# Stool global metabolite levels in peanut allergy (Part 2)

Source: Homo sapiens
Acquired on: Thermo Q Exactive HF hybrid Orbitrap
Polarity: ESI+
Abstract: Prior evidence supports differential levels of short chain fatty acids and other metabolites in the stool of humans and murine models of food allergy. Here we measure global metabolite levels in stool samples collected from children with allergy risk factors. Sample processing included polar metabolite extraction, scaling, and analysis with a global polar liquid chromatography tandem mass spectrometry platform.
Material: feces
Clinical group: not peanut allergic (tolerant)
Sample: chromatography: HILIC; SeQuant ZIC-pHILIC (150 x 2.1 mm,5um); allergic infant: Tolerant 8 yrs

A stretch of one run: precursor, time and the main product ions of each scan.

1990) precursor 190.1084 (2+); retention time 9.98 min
57.0344:76 57.0707:215 58.0661:64 60.0817:999 67.0551:546 71.0500:138 85.0655:771 95.0497:63 126.0915:75 144.1385:571

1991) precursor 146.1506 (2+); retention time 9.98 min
58.0663:21 60.0816:519 87.0447:999 100.0763:19

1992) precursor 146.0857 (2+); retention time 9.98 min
60.0816:510 79.8082:15 87.0447:999 87.2283:16 100.0762:23

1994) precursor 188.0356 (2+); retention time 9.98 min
58.9368:16 67.8201:13 70.0658:27 76.7315:15 76.8097:13 77.9415:14 79.9837:13 80.0461:15 80.1028:17 80.1860:14 81.0345:24 86.0971:13 86.3627:16 87.6001:15 91.6777:14 96.0062:111 96.2264:14 99.9929:17 100.0757:13 124.0372:522 128.0707:20 131.8167:17 153.7416:14 153.7545:15 170.0806:18 171.0087:20 181.0982:14 188.0353:999

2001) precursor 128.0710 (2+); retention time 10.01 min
55.0551:358 58.9338:14 76.4631:16 76.4679:13 79.7695:11 79.8037:10 79.8177:10 79.8238:18 79.8492:12 82.0658:999 83.3533:10 83.4380:10 86.3595:10 95.7810:10 100.0762:39 107.8748:12 128.0709:572

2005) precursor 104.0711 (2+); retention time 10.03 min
58.0660:999 104.0713:39

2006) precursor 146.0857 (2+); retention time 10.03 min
58.0664:15 60.0816:532 87.0447:999 100.0763:28

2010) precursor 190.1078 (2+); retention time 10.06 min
55.0551:116 57.0344:83 57.0707:197 58.0665:87 60.0816:999 67.0550:616 71.0499:120 85.0655:877 90.0554:82 101.0602:178 126.0914:278 144.1019:145 144.1383:598 190.1077:472

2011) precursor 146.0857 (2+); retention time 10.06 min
60.0816:563 87.0447:999 100.0761:27

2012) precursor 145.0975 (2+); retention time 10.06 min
56.0504:413 57.0344:15 58.9349:11 68.0502:20 69.0343:17 70.6949:13 76.1166:10 76.1324:12 79.4598:12 79.4717:11 79.4768:14 79.5029:11 82.0656:48 85.0289:33 86.0608:77 86.0971:11 86.3607:10 86.8627:13 86.8697:15 100.0762:999 110.0597:12 127.0869:18 128.0708:78 128.1066:14 132.3391:11 145.0971:630

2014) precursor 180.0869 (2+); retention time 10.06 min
55.0188:44 56.9657:26 57.0347:98 58.9364:25 69.0343:209 73.0294:32 73.5092:25 77.9430:37 79.8110:25 79.9883:34 85.0291:999 86.3634:33 96.2253:33 97.0293:132 99.0448:34 100.6634:25 101.0238:36 107.8794:29 115.0399:31 121.7848:27 127.0392:684 136.0872:182 144.0664:34 145.0496:756 153.5208:46 162.0768:78 163.0607:81 184.4783:30

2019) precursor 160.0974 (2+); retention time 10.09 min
55.0551:744 58.0663:46 59.0500:182 60.0816:865 83.0498:201 96.0813:95 101.0602:999 142.0868:50 160.0970:203

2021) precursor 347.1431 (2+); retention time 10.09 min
82.0657:8 84.0814:14 94.0655:12 106.0658:9 110.0607:17 122.0607:15 136.0391:8 136.0634:10 137.0708:20 138.0547:15 140.0709:8 147.0552:9 149.0714:29 151.0866:14 152.0704:8 165.0659:9 186.0996:5 197.0919:14 199.1086:8 227.1033:17 244.1412:5 288.1317:11 303.1186:129 332.1208:11 347.1444:999

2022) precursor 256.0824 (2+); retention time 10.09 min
55.0187:12 57.0343:29 69.0343:14 71.0135:12 73.0292:12 80.0503:30 85.0290:21 96.0451:18 115.0393:26 124.0396:999 133.0497:72 256.0808:45

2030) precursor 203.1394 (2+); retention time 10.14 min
56.0504:35 57.0344:41 70.0661:52 74.0610:24 84.0815:999 97.0290:28 101.1078:30 129.1025:756 130.0865:195 140.1070:97 147.1129:212 167.1179:99 185.1283:93 186.1130:75 203.1392:667

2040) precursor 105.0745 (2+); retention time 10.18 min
58.0660:333 59.0694:999 64.4095:14 68.1071:13 70.9156:18 73.8537:13 73.8969:13 73.9011:15 73.9142:13 73.9244:15 77.0296:18 77.0746:14 77.0985:17 77.7111:14 80.4623:13 80.4878:24 80.4936:18 80.5333:13 86.3571:18 87.9669:19 87.9732:15 88.1306:13 96.2176:14 96.5461:15 96.5532:14 101.3215:13 105.0745:15 121.7719:16

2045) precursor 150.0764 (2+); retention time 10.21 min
56.0504:401 57.0344:23 58.0661:176 60.0453:109 61.0115:122 69.0343:45 72.0452:598 73.0292:262 74.0610:210 79.5868:31 79.6105:32 79.6920:24 83.2359:23 84.0451:37 85.0289:28 86.0608:480 86.3570:25 87.0133:31 102.0556:83 104.0536:323 104.0711:879 107.8707:28 114.0553:138 115.0392:36 122.0072:25 132.0658:999 133.0319:214 150.0763:876

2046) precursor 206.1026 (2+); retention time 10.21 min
64.4139:16 69.0343:63 70.6932:16 74.0610:73 79.1687:15 79.2685:18 81.0345:16 82.6671:16 84.0450:22 86.0606:17 86.5932:16 87.0447:186 96.0813:56 98.0607:16 107.8758:18 112.0761:68 114.0552:17 120.0655:99 124.0763:133 132.0546:19 142.0866:195 142.1231:14 146.0813:46 160.0971:221 170.0816:133 188.0925:83 188.1291:24 206.1028:999

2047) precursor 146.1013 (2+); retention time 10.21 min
56.0504:25 57.0537:23 60.0817:499 82.0659:18 87.0448:999 100.0763:78 101.0797:82

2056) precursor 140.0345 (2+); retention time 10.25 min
79.9817:8 94.0294:40 112.0398:744 140.0344:999

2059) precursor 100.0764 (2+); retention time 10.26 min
54.1254:16 55.0551:27 56.0504:475 57.0344:21 58.0496:12 70.2437:15 72.0453:14 72.0815:16 73.0871:12 73.1561:18 76.3032:16 76.4066:12 76.4324:12 77.7912:12 77.9415:13 79.6325:13 79.7040:14 79.7676:12 82.0656:83 83.0499:14 83.0862:49 83.2876:16 83.3555:12 86.3600:13 87.0592:14 87.0978:14 100.0762:999 107.8715:16

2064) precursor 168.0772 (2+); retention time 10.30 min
56.0503:50 68.0503:36 74.0245:166 77.0228:41 79.8387:10 79.8967:13 80.0501:27 81.0451:10 83.4367:11 83.4886:10 91.3794:11 95.0610:999 95.7768:11 96.0449:12 102.0552:28 124.0873:102 151.0228:36 168.0770:959

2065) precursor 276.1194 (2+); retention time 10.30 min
55.0553:5 69.0456:14 70.0658:20 80.0504:13 84.0814:72 85.0848:42 87.0559:33 90.0556:27 98.0606:14 114.0666:34 116.0707:12 124.0510:13 126.0666:17 130.0866:21 131.0900:15 132.0768:34 138.0665:11 170.0563:34 172.0717:11 184.0721:12 210.0872:14 213.1324:25 228.0975:5 240.0992:26 240.1423:15 258.1086:53 276.1190:999

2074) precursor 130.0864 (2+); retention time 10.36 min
56.0505:85 57.0709:147 65.2155:26 70.6801:24 70.6961:31 73.6541:36 73.6771:43 73.7000:25 74.0971:168 80.1187:27 80.1309:33 80.1594:27 80.1948:29 80.2705:43 80.4010:29 83.7652:27 84.0451:774 84.0815:999 87.6142:28 91.7710:33 96.1525:25 96.1986:30 96.2236:32 106.0564:28 111.5627:29 121.7842:29 130.0865:372 132.6435:25

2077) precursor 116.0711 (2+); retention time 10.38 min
70.0659:999 72.0452:13 98.0604:11 116.0709:304

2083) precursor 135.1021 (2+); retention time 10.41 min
53.4719:74 59.0501:115 59.0671:82 64.4127:81 69.0538:300 70.0377:93 73.0656:573 79.0841:87 79.1084:174 79.1245:75 79.1827:79 79.1873:78 81.0539:125 82.6380:120 82.6581:77 82.6642:124 86.4305:95 86.4590:98 86.5501:86 90.5279:123 99.0640:550 99.5697:109 99.5774:101 104.6117:91 112.0397:999 117.0746:181 132.0807:106 132.7709:76

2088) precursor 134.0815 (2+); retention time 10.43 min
56.0504:30 60.0453:24 68.0503:180 69.0343:102 70.0660:34 72.0452:6 74.0245:14 74.0607:32 80.0502:81 80.5633:5 88.0766:26 90.0556:13 98.0606:260 116.0709:95 134.0813:999

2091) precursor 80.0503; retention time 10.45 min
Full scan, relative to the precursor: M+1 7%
53.0394:15 80.0502:999

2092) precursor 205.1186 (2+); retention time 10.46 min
55.0552:34 56.0505:11 58.0660:68 60.0454:15 67.0551:25 68.0503:280 70.0296:40 74.0245:11 80.0502:34 82.0658:249 84.0813:26 86.0608:97 86.6451:13 88.0399:332 100.0762:317 110.0604:68 118.0655:11 128.0708:662 131.0530:14 141.1021:92 142.0867:42 145.0977:13 146.0604:16 170.0814:89 187.1078:999 188.0706:31 188.0922:61 205.1180:211

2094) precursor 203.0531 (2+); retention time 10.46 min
56.0505:45 57.0343:43 67.0549:31 74.0609:10 84.0815:999 97.0290:25 98.0969:22 101.1079:25 112.0758:11 129.1025:683 130.0864:285 140.1070:102 143.1180:11 147.1128:178 167.1180:86 185.1286:100 186.1126:77 203.0528:263

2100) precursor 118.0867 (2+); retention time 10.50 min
55.0551:137 72.0816:999 87.0448:17 118.0867:64

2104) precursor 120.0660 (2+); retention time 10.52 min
56.0506:71 58.9369:13 70.6963:15 72.9188:13 74.0608:999 75.9958:12 76.1194:13 77.8042:14 77.9420:15 79.3891:15 79.4167:16 79.4227:16 79.4657:17 79.4819:20 79.4966:16 79.5167:15 83.0363:15 84.0162:12 86.8545:17 86.8906:14 86.9686:13 88.0403:50 90.8897:12 96.2232:15 102.0557:23 103.0549:25 107.8757:14 120.0661:119

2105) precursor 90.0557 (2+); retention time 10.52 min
58.9368:56 69.7420:55 70.0662:76 72.0816:999 72.6908:64 73.0849:820 75.8043:65 75.8120:75 75.8185:74 75.8657:73 75.8790:72 77.7681:66 79.1148:93 79.1263:79 79.1446:79 79.1512:69 79.1708:87 79.1934:67 82.6699:77 82.6750:83 82.7019:59 82.7298:66 82.8159:59 86.3633:81 86.5545:67 86.5791:64 90.0558:649 107.8789:80

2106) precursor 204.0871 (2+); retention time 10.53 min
56.0503:79 57.0344:94 70.0659:160 79.7092:71 81.0341:76 84.0451:699 84.0814:484 85.0848:469 87.0451:141 98.0603:337 102.0556:229 126.0555:155 129.1026:66 130.0501:999 130.0862:176 130.1060:155 131.0901:238 131.6857:82 140.0705:375 140.1069:87 144.0653:493 148.0602:457 158.0813:454 158.1176:406 168.0664:318 186.0761:393 186.1131:143 204.0859:752

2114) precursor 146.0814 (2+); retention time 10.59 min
55.0551:248 56.0503:21 60.0816:94 76.5990:7 79.8457:7 79.9687:9 82.0659:682 87.0447:168 87.2709:9 100.0762:433 101.0797:46 128.0708:295 146.0813:999

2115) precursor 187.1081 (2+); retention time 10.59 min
55.0551:104 56.0504:10 58.0658:33 64.4174:7 68.0503:60 70.0295:7 74.0245:62 79.3437:6 80.0502:9 82.0659:360 86.0607:9 88.0400:163 95.0607:37 96.2293:6 99.0920:47 100.0762:120 110.0603:19 123.0816:10 123.0918:36 124.0758:17 128.0708:396 141.0658:46 141.1023:395 142.0862:45 145.0975:35 146.0814:25 170.0811:240 187.1079:999

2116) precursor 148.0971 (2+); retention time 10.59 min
56.0505:36 62.0610:140 69.0345:99 70.6950:29 72.6884:30 75.7564:29 77.9426:32 79.0826:36 79.1091:41 79.2317:27 79.2806:28 79.3042:29 82.0657:38 84.0818:120 85.0656:106 86.4580:32 86.6797:41 87.0447:584 90.7606:27 94.8182:27 94.9227:41 99.5743:32 102.0553:80 102.0921:130 107.8798:30 112.0761:475 130.0870:144 148.0970:999

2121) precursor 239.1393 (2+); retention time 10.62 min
55.0554:11 56.0504:50 58.9368:12 62.9432:11 67.0552:47 77.9457:17 79.4625:11 79.5254:14 79.5342:14 79.5899:11 83.0462:11 83.0758:12 83.0810:12 83.1108:10 84.0815:796 86.3640:13 86.8291:14 86.8588:13 95.3666:11 96.2295:13 107.8801:14 110.0604:497 116.7323:11 122.9423:11 130.0865:446 132.8134:11 194.1174:41 239.1391:999

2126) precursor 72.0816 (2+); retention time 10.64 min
55.0551:67 57.0583:16 72.0816:999 77.0584:6

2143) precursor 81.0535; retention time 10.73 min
54.0430:15 81.0535:999

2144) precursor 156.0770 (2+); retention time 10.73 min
56.0504:25 68.0503:12 81.0457:12 82.0533:43 83.0610:147 93.0454:84 95.0610:70 110.0718:999 156.0770:352

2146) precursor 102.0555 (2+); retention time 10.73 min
56.0504:999 57.0345:22 72.6719:15 75.7681:12 75.7973:13 77.8024:14 79.0717:12 79.0975:16 79.1239:13 79.1590:13 79.1732:12 79.2390:13 79.2679:14 79.2973:13 82.5953:12 82.6236:14 82.7329:16 82.8857:12 84.0452:104 86.4507:13 86.6395:14 86.6731:13 90.5440:18 92.9067:12 94.9423:12 102.0555:145 104.6274:14 107.8804:17

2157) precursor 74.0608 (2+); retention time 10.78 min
52.6213:10 56.0504:919 57.0344:421 63.4539:11 64.4139:12 70.6943:13 74.0609:999 77.7236:12 77.9396:15 79.5606:17 79.6649:16 82.9866:9 83.2453:11 83.2658:15 83.3425:11 86.3590:17 86.8823:13

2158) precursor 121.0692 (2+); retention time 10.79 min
56.0504:199 57.0537:546 58.0379:25 58.9342:16 72.7964:15 72.8277:17 74.0609:368 75.0641:999 75.9266:17 75.9535:16 75.9586:19 79.2222:23 79.2272:18 79.2888:17 79.2962:21 79.3138:15 82.8140:15 82.8592:18 85.0487:66 86.3563:15 86.5881:16 86.6668:19 86.6733:19 90.7434:16 90.7507:15 95.1232:20 103.0589:389 121.0695:134

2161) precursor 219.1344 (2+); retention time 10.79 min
55.0551:152 56.0505:106 57.0343:40 67.0550:22 70.0658:33 73.2375:20 79.7654:30 82.0659:516 83.4481:20 87.1782:24 100.0762:309 116.0708:21 121.7838:20 127.0868:21 128.0708:999 131.4159:20 145.0973:864 153.2832:26 155.1178:94 156.1020:26 163.1069:133 166.3242:23 177.1042:25 183.1137:128 184.0970:287 184.4842:22 201.1236:733 219.1342:345

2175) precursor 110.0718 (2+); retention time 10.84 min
54.1302:6 56.0504:94 70.7020:8 73.9248:5 74.1128:6 77.1121:6 77.1503:6 80.5489:5 80.5733:6 80.7579:6 81.0455:50 82.0532:31 83.0611:514 84.1246:5 86.3670:6 88.0571:7 93.0453:331 96.2298:6 96.6097:6 107.8852:7 110.0717:999 121.7940:5 124.5185:5

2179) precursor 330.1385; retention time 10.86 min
80.0504:16 133.0497:36 135.0556:37 136.0605:48 148.0587:21 149.0715:37 150.0752:48 161.0713:39 162.0743:102 165.0665:21 166.0708:20 176.0921:16 177.0984:31 188.0909:40 227.1001:20 234.0968:60 236.1117:48 248.1115:17 252.1049:28 254.1224:74 266.1225:53 279.0978:90 280.1010:940 284.1314:58 300.1270:82 300.3123:20 312.1244:40 330.1377:999

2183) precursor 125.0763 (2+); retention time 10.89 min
60.0575:611 72.9702:11 76.0953:10 76.1077:11 78.0679:999 79.4105:13 79.4436:11 79.4516:14 82.9533:12 82.9775:11 86.3647:10 86.7646:11 89.0556:35 107.0660:290 125.0767:91

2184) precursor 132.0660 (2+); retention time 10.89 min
58.0661:41 68.0503:409 69.0707:72 72.0454:13 79.0546:13 86.0608:999 86.0971:679 90.0556:35 114.0556:16 114.0919:35 115.0506:27 132.0659:550

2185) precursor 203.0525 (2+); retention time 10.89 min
55.0189:22 56.0505:24 67.0551:20 68.0502:18 69.0707:70 73.0293:21 79.1616:18 82.7197:18 82.7388:19 84.0815:999 86.0971:601 86.5787:18 97.0291:95 100.0397:59 103.1234:158 107.8832:18 112.0757:44 129.1027:64 130.0866:614 139.1227:21 140.1069:226 143.0534:18 167.0706:51 168.1020:161 185.0643:90 185.1288:249 186.1127:264 203.0529:777

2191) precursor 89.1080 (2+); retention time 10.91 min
72.0452:13 72.0816:999
